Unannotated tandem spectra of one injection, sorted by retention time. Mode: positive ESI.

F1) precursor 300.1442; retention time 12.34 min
102.1356	70
118.1486	152
129.1103	31
134.8520	54
143.0718	47
168.1907	121
196.1707	86
200.0827	137
211.2362	48
215.0569	136
221.2036	76
236.7903	132
239.2932	248
240.1263	629
242.2996	142
243.1112	143
245.2522	113
253.1534	166
254.2257	178
255.1551	31
257.2790	89
259.1602	192
264.0607	183
265.1956	248
272.2574	191
281.2805	199
282.3118	952
283.1044	999

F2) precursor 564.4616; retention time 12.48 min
265.1909	21
270.2872	999
271.0683	25
321.1923	296
382.2242	43
508.3623	48
546.4293	431

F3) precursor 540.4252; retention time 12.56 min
197.1293	28
270.2805	999
288.2930	39
297.1564	131
327.2349	33
494.4461	67
522.4215	150
523.3647	87
540.4317	769

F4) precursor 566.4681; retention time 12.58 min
270.2794	548
271.2827	564
272.2862	46
321.2064	174
322.2098	221
382.2588	26
383.2627	45
547.4562	170
548.4592	35
566.4688	999

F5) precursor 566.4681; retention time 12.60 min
270.2648	951
271.2552	999
272.2430	115
321.1555	214
322.1796	300
323.2585	39
382.2263	34
383.2249	46
481.3264	124
509.3982	50
510.3480	57
547.4270	707
548.5242	185

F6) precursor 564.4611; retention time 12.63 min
270.2368	681
321.1672	181
382.2230	29
508.4011	28
546.4088	292
547.4556	18
564.4556	999

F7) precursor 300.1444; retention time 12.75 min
73.0346	23
90.1155	53
107.9338	115
114.0151	44
153.1111	42
161.0257	72
164.1638	37
168.1174	198
199.2183	155
201.8369	66
210.9670	27
212.1648	49
214.9544	107
219.2777	49
222.1532	97
228.1380	66
235.0326	37
239.9601	139
240.9516	116
241.9238	84
244.2675	44
246.1693	72
254.1318	50
257.0357	237
259.1202	26
264.1756	109
282.1417	999
283.2083	635

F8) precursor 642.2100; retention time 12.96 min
115.1199	71
119.9201	68
196.0964	71
223.0654	186
237.0790	441
266.9978	179
281.0504	174
282.7808	70
285.0110	140
341.0172	272
346.2621	74
355.0706	999
464.3878	67
595.5589	71
624.4285	98
631.8276	70

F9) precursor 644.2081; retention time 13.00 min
206.9645	20
209.0886	24
223.1219	102
224.0424	44
225.0545	55
355.0968	151
356.1090	116
357.0214	317
371.1786	143
372.1025	135
373.0798	262
445.1745	56
446.1984	56
447.0712	235
459.2780	34
579.2322	58
584.1228	21
593.5018	50
595.0531	999
609.2296	169
625.6202	27
626.6264	28
627.5125	50

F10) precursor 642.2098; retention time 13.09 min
103.1004	160
106.1060	165
106.1115	169
235.8707	206
237.0795	346
281.0504	258
341.0138	230
355.0687	999
536.6117	180

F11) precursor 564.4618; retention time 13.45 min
265.1507	25
270.2899	395
271.2453	24
321.1421	28
507.4045	36
508.4250	999
509.3192	20
546.4788	126
547.3672	57

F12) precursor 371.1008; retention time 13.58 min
149.0450	64
266.9990	999
268.9785	41
281.0513	142
285.0096	919
299.0614	48
339.0385	47
355.0700	973

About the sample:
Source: Homo sapiens
Extract: modified Folch chloroform/methanol
Method: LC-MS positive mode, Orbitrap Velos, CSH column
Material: plasma
Study: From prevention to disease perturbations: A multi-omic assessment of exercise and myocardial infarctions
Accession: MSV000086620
